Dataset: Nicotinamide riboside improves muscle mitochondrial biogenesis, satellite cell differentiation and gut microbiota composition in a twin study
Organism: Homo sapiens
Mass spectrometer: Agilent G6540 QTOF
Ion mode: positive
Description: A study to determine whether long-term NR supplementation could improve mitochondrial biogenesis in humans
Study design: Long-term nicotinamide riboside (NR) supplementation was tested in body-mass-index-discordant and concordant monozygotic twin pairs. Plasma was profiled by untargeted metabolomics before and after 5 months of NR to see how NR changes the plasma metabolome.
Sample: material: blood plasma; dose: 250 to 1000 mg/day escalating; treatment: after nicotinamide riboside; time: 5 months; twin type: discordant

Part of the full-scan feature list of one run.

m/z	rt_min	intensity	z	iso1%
629.502	2.96	4.9e2	-	-
218.139	2.96	4.6e2	-	-
599.503	2.97	1.5e3	-	-
336.315	2.97	1.1e3	-	-
881.514	2.97	8.9e2	1	59
381.339	2.97	5.8e2	-	-
629.545	2.97	5.5e2	-	-
256.263	2.97	5.3e2	-	-
406.331	2.97	5.3e2	-	-
251.183	2.97	5.0e2	-	-
340.350	2.97	4.7e2	-	-
337.312	2.97	3.9e2	-	-
600.469	2.98	1.2e3	-	-
497.425	2.98	7.8e2	-	-
541.449	2.98	5.3e2	-	-
109.076	2.99	8.7e2	-	-
166.086	2.99	5.8e2	-	-
585.475	2.99	4.9e2	-	-
174.124	3.00	4.6e2	-	-
155.118	3.00	4.2e2	-	-
394.315	3.00	4.0e2	-	-
231.170	3.01	5.9e2	-	-
300.205	3.01	4.4e2	-	-
227.174	3.03	1.2e3	-	-
114.054	3.03	8.9e2	-	-
336.310	3.03	7.8e2	-	-
243.135	3.03	5.2e2	-	-
257.221	3.03	4.7e2	-	-
111.055	3.03	4.5e2	-	-
262.251	3.03	3.9e2	-	-
358.093	3.04	1.1e3	-	-
628.499	3.04	7.4e2	-	-
119.089	3.04	7.3e2	-	-
557.446	3.04	6.0e2	-	-
234.096	3.04	4.2e2	-	-
145.985	3.05	8.7e2	-	-
494.813	3.05	6.2e2	-	-
210.161	3.05	5.8e2	-	-
180.103	3.05	5.0e2	-	-
142.122	3.05	4.8e2	-	-
105.042	3.05	4.3e2	-	-
615.488	3.07	6.4e2	-	-
290.284	3.07	4.4e2	-	-
396.355	3.07	4.1e2	-	-
294.255	3.07	4.1e2	-	-
171.150	3.08	5.5e2	-	-
422.349	3.08	4.9e2	-	-
157.170	3.08	4.3e2	-	-
80.947	3.08	4.3e2	-	-
150.112	3.09	1.6e3	-	-
285.297	3.09	7.7e2	-	-
197.129	3.10	7.2e2	-	-
226.180	3.10	6.4e2	-	-
272.232	3.10	5.5e2	-	-
708.494	3.10	5.5e2	-	-
322.288	3.10	4.9e2	-	-
300.201	3.10	4.4e2	-	-
211.170	3.10	4.2e2	-	-
385.350	3.10	4.1e2	-	-
406.198	3.10	3.9e2	-	-
122.053	3.11	6.6e2	-	-
406.327	3.11	5.4e2	-	-
236.937	3.11	4.7e2	-	-
472.374	3.11	4.7e2	-	-
603.533	3.12	8.6e2	-	-
408.332	3.12	4.6e2	-	-
86.909	3.13	1.9e3	-	-
672.523	3.13	5.7e2	-	-
381.342	3.13	5.7e2	-	-
272.236	3.13	5.3e2	-	-
484.395	3.13	4.7e2	-	-
265.119	3.13	4.5e2	-	-
208.135	3.13	4.3e2	-	-
125.938	3.14	1.2e3	-	-
497.423	3.14	7.0e2	-	-
538.536	3.14	6.0e2	-	-
166.086	3.14	4.8e2	-	-
710.205	3.14	4.7e2	-	-
158.154	3.15	9.1e2	-	-
391.342	3.15	7.0e2	-	-
365.342	3.15	4.5e2	-	-
158.964	3.16	6.9e2	-	-
280.238	3.16	4.0e2	-	-
227.154	3.17	6.1e2	-	-
288.228	3.17	3.8e2	-	-
336.313	3.18	9.9e2	-	-
109.077	3.18	8.4e2	-	-
409.371	3.18	7.2e2	-	-
528.431	3.18	3.8e2	-	-
142.099	3.19	6.1e2	-	-
659.513	3.19	5.5e2	-	-
322.289	3.19	5.2e2	-	-
396.359	3.19	4.3e2	-	-
194.118	3.20	1.9e3	-	-
537.535	3.20	1.0e3	-	-
243.206	3.20	6.6e2	-	-
203.064	3.20	6.5e2	-	-
577.516	3.20	4.4e2	-	-
454.374	3.20	4.4e2	-	-
144.102	3.22	2.1e3	1	15
244.192	3.22	7.7e2	-	-
575.503	3.22	6.1e2	-	-
195.185	3.22	5.4e2	-	-
185.165	3.22	4.9e2	-	-
272.232	3.22	4.1e2	-	-
181.169	3.23	4.6e2	-	-
422.348	3.23	4.6e2	-	-
122.055	3.23	4.2e2	-	-
60.080	3.24	6.7e2	-	-
351.325	3.24	4.8e2	-	-
222.112	3.24	4.1e2	-	-
585.476	3.24	4.0e2	-	-
363.310	3.25	7.4e2	-	-
322.285	3.25	6.9e2	-	-
701.409	3.26	1.1e3	1	52
142.086	3.26	7.3e2	-	-
541.450	3.26	7.0e2	-	-
112.895	3.26	6.1e2	-	-
126.109	3.26	4.7e2	-	-
274.873	3.27	1.1e3	-	-
266.151	3.27	9.2e2	-	-
610.718	3.27	8.4e2	-	-
190.912	3.27	7.7e2	-	-
200.128	3.27	3.9e2	-	-
189.052	3.28	1.2e3	-	-
778.640	3.28	9.8e2	-	-
183.006	3.28	8.6e2	-	-
526.756	3.28	8.6e2	-	-
376.298	3.28	8.3e2	-	-
466.293	3.28	7.1e2	-	-
862.601	3.28	6.3e2	-	-
230.186	3.28	4.7e2	-	-
603.522	3.28	4.7e2	-	-
575.493	3.29	8.4e2	1	47
462.765	3.29	6.1e2	-	-
628.689	3.30	2.1e3	-	-
156.042	3.30	2.0e3	-	-
1382.343	3.30	1.5e3	1	54
1134.456	3.30	1.2e3	-	-
445.292	3.30	1.2e3	-	-
546.727	3.30	1.1e3	-	-
1089.475	3.30	1.0e3	1	92
1049.497	3.30	9.8e2	-	-
1466.307	3.30	9.4e2	-	-
265.131	3.30	6.5e2	-	-
1510.288	3.30	5.7e2	1	86
1136.459	3.30	5.3e2	-	-
1387.339	3.30	5.0e2	-	-
386.273	3.30	5.0e2	-	-
1046.499	3.31	2.0e3	-	-
1468.301	3.31	1.6e3	1	38
1218.416	3.31	1.1e3	-	-
1301.382	3.31	1.1e3	1	127
963.539	3.31	1.1e3	-	-
1594.245	3.31	6.3e2	1	65
922.554	3.31	6.3e2	-	-
635.412	3.31	5.8e2	-	-
1007.513	3.31	5.7e2	-	-
1136.450	3.31	4.5e2	-	-
1088.471	3.31	4.5e2	-	-
1384.342	3.32	1.8e3	1	47
1214.419	3.32	1.7e3	1	61
429.297	3.32	1.4e3	1	33
1298.380	3.32	1.3e3	1	71
1257.397	3.32	8.4e2	1	117
1341.361	3.32	8.4e2	-	-
1425.324	3.32	6.4e2	-	-
920.553	3.32	6.0e2	-	-
504.338	3.32	6.0e2	-	-
1220.421	3.32	5.3e2	-	-
1556.251	3.32	4.1e2	-	-
547.361	3.33	1.4e3	1	31
473.323	3.33	1.2e3	-	-
882.571	3.33	1.0e3	-	-
1173.442	3.33	8.6e2	1	86
561.377	3.33	6.7e2	-	-
357.238	3.33	6.4e2	-	-
621.397	3.33	6.2e2	-	-
490.324	3.33	4.8e2	-	-
592.391	3.33	3.8e2	-	-
401.266	3.34	1.5e3	-	-
1005.517	3.34	1.1e3	1	63
294.845	3.34	8.3e2	-	-
921.550	3.34	8.0e2	-	-
1467.305	3.34	6.1e2	-	-
416.285	3.34	5.9e2	-	-
1596.251	3.34	4.5e2	-	-
1132.966	3.34	4.2e2	2	221
837.592	3.34	4.0e2	-	-
1300.381	3.35	1.9e3	-	-
503.334	3.35	1.7e3	-	-
1552.263	3.35	1.3e3	1	58
1050.496	3.35	1.3e3	-	-
1047.498	3.35	1.1e3	-	-
1470.302	3.35	1.1e3	1	34
798.612	3.35	1.0e3	-	-
1217.420	3.35	8.5e2	-	-
517.348	3.35	7.4e2	1	27
1550.264	3.35	7.1e2	1	77
1426.324	3.35	6.8e2	1	107
630.688	3.35	5.7e2	-	-
577.369	3.35	5.4e2	-	-
53.620	3.35	5.2e2	-	-
1512.281	3.35	4.4e2	-	-
277.103	3.35	4.2e2	-	-
385.272	3.36	1.0e3	-	-
376.805	3.36	9.3e2	-	-
489.319	3.36	8.6e2	-	-
879.577	3.36	8.5e2	-	-
1342.362	3.36	7.7e2	1	75
1259.400	3.36	6.5e2	1	77
1172.443	3.36	4.9e2	-	-
459.308	3.37	2.1e3	1	34
533.346	3.37	8.0e2	-	-
233.079	3.37	6.8e2	-	-
126.921	3.37	5.1e2	-	-
371.255	3.38	1.6e3	-	-
591.386	3.38	8.7e2	-	-
665.419	3.38	4.8e2	-	-
422.301	3.39	8.7e2	-	-
189.052	3.39	7.8e2	-	-
266.222	3.40	4.4e2	-	-
129.102	3.40	4.3e2	-	-
198.127	3.41	1.5e3	1	24
901.429	3.41	9.7e2	-	-
899.434	3.41	9.1e2	-	-
989.143	3.41	6.8e2	-	-
924.355	3.41	6.6e2	-	-
308.295	3.41	5.3e2	-	-
1303.805	3.41	4.6e2	-	-
351.331	3.41	4.5e2	-	-
644.491	3.41	4.2e2	-	-
1305.810	3.41	4.1e2	-	-
1010.071	3.42	1.8e3	-	-
836.644	3.42	1.6e3	-	-
838.644	3.42	1.6e3	-	-
264.756	3.42	1.5e3	-	-
817.713	3.42	1.5e3	-	-
840.640	3.42	1.5e3	-	-
1004.078	3.42	1.4e3	-	-
880.501	3.42	1.3e3	-	-
1012.067	3.42	1.2e3	-	-
878.503	3.42	1.2e3	-	-
819.707	3.42	1.2e3	-	-
903.428	3.42	1.1e3	-	-
985.150	3.42	1.1e3	-	-
815.716	3.42	1.0e3	-	-
796.783	3.42	9.7e2	-	-
966.214	3.42	9.4e2	-	-
784.278	3.42	9.3e2	-	-
945.289	3.42	8.9e2	-	-
159.120	3.42	8.7e2	-	-
151.096	3.42	8.4e2	-	-
964.219	3.42	8.4e2	-	-
943.290	3.42	8.2e2	-	-
987.144	3.42	7.8e2	-	-
884.494	3.42	7.7e2	-	-
1231.873	3.42	7.5e2	-	-
926.352	3.42	7.0e2	-	-
391.344	3.42	6.9e2	-	-
708.351	3.42	6.3e2	-	-
947.286	3.42	6.3e2	-	-
408.627	3.42	6.0e2	-	-
983.147	3.42	5.8e2	-	-
991.136	3.42	5.7e2	-	-
856.212	3.42	5.1e2	-	-
970.210	3.42	4.5e2	-	-
237.233	3.42	4.0e2	-	-
376.298	3.43	1.9e3	-	-
484.554	3.43	1.7e3	-	-
116.891	3.43	1.6e3	-	-
410.623	3.43	1.3e3	-	-
562.484	3.43	1.2e3	-	-
634.417	3.43	1.2e3	-	-
710.348	3.43	1.1e3	-	-
558.486	3.43	1.1e3	-	-
636.414	3.43	1.1e3	-	-
959.969	3.43	1.1e3	-	-
340.686	3.43	8.8e2	-	-
786.279	3.43	8.7e2	-	-
55.989	3.43	8.3e2	-	-
782.281	3.43	8.1e2	-	-
564.479	3.43	6.9e2	-	-
1014.065	3.43	6.9e2	-	-
712.346	3.43	6.5e2	-	-
962.222	3.43	6.1e2	-	-
746.314	3.43	5.7e2	-	-
638.412	3.43	5.3e2	-	-
788.274	3.43	4.5e2	-	-
158.153	3.43	4.0e2	-	-
384.343	3.43	3.9e2	-	-
923.012	3.44	1.7e3	-	-
486.552	3.44	1.6e3	-	-
560.484	3.44	1.5e3	-	-
412.620	3.44	1.4e3	-	-
244.192	3.44	1.2e3	-	-
189.057	3.44	1.1e3	-	-
166.086	3.44	1.0e3	-	-
276.194	3.44	8.6e2	-	-
227.170	3.44	6.9e2	-	-
632.418	3.44	6.4e2	-	-
496.342	3.44	6.1e2	-	-
312.157	3.44	5.7e2	-	-
260.070	3.44	5.6e2	-	-
522.178	3.44	4.7e2	-	-
122.081	3.44	4.4e2	-	-
453.398	3.44	4.0e2	-	-
556.490	3.44	3.8e2	-	-
706.354	3.45	6.7e2	-	-
490.547	3.45	5.0e2	-	-
488.550	3.46	9.5e2	-	-
297.239	3.46	4.1e2	-	-
191.056	3.48	4.3e2	-	-
71.037	3.49	6.8e2	-	-
227.032	3.52	5.7e2	-	-
414.618	3.53	8.9e2	-	-
594.161	3.53	7.9e2	-	-
334.310	3.53	4.5e2	-	-
188.826	3.54	2.1e3	-	-
547.399	3.54	7.9e2	-	-
190.823	3.54	7.3e2	-	-
271.972	3.54	7.3e2	-	-
337.326	3.54	6.8e2	-	-
322.714	3.54	6.6e2	-	-
585.476	3.54	6.2e2	-	-
322.285	3.54	5.2e2	-	-
308.117	3.54	5.2e2	-	-
522.357	3.54	5.1e2	-	-
266.753	3.54	5.0e2	-	-
1004.079	3.54	4.4e2	-	-
506.216	3.54	4.1e2	-	-
285.005	3.55	2.1e3	-	-
225.035	3.55	1.2e3	-	-
145.097	3.55	1.0e3	-	-
184.047	3.55	1.0e3	-	-
470.580	3.55	9.8e2	-	-
560.486	3.55	8.0e2	-	-
364.143	3.55	7.6e2	-	-
394.649	3.55	7.6e2	-	-
1008.072	3.55	7.5e2	-	-
472.576	3.55	7.0e2	-	-
297.242	3.55	6.6e2	-	-
146.081	3.55	6.5e2	-	-
391.285	3.55	6.3e2	-	-
195.185	3.55	5.1e2	-	-
694.380	3.55	4.8e2	-	-
484.384	3.55	4.4e2	-	-
248.783	3.55	4.2e2	-	-
239.083	3.55	4.1e2	-	-
336.323	3.56	1.8e3	-	-
408.180	3.56	1.1e3	1	37
269.977	3.56	1.1e3	-	-
322.963	3.56	8.4e2	-	-
340.683	3.56	7.9e2	-	-
244.787	3.56	7.5e2	-	-
520.338	3.56	7.3e2	-	-
243.133	3.56	6.6e2	-	-
469.390	3.56	6.3e2	-	-
758.567	3.56	5.2e2	-	-
281.249	3.56	5.1e2	-	-
546.506	3.56	5.0e2	-	-
290.906	3.56	5.0e2	-	-
924.010	3.56	4.4e2	-	-
620.440	3.56	4.4e2	-	-
363.309	3.56	4.1e2	-	-
615.088	3.56	4.0e2	-	-
223.065	3.56	4.0e2	-	-
496.340	3.57	1.4e3	-	-
366.374	3.57	1.0e3	-	-
346.133	3.57	8.1e2	-	-
320.963	3.57	7.6e2	-	-
300.200	3.57	5.7e2	-	-
882.494	3.57	5.6e2	-	-
542.513	3.57	5.5e2	-	-
990.104	3.57	5.5e2	-	-
544.511	3.57	5.2e2	-	-
199.127	3.57	4.8e2	-	-
334.306	3.57	4.8e2	-	-
180.103	3.57	4.5e2	-	-
391.343	3.57	4.5e2	-	-
759.571	3.57	4.4e2	-	-
996.087	3.57	4.0e2	-	-
131.162	3.57	3.9e2	-	-
337.142	3.58	2.1e3	-	-
290.107	3.58	6.1e2	-	-
275.093	3.58	6.1e2	-	-
548.505	3.58	5.7e2	-	-
396.646	3.58	5.6e2	-	-
228.088	3.58	4.5e2	-	-
692.376	3.58	4.3e2	-	-
143.116	3.59	9.1e2	-	-
354.344	3.59	6.0e2	-	-
618.444	3.59	5.7e2	-	-
258.099	3.59	5.6e2	-	-
992.099	3.59	5.6e2	-	-
988.106	3.59	4.8e2	-	-
273.738	3.59	4.7e2	-	-
369.383	3.59	4.0e2	-	-
376.298	3.60	1.7e3	-	-
114.065	3.60	8.8e2	-	-
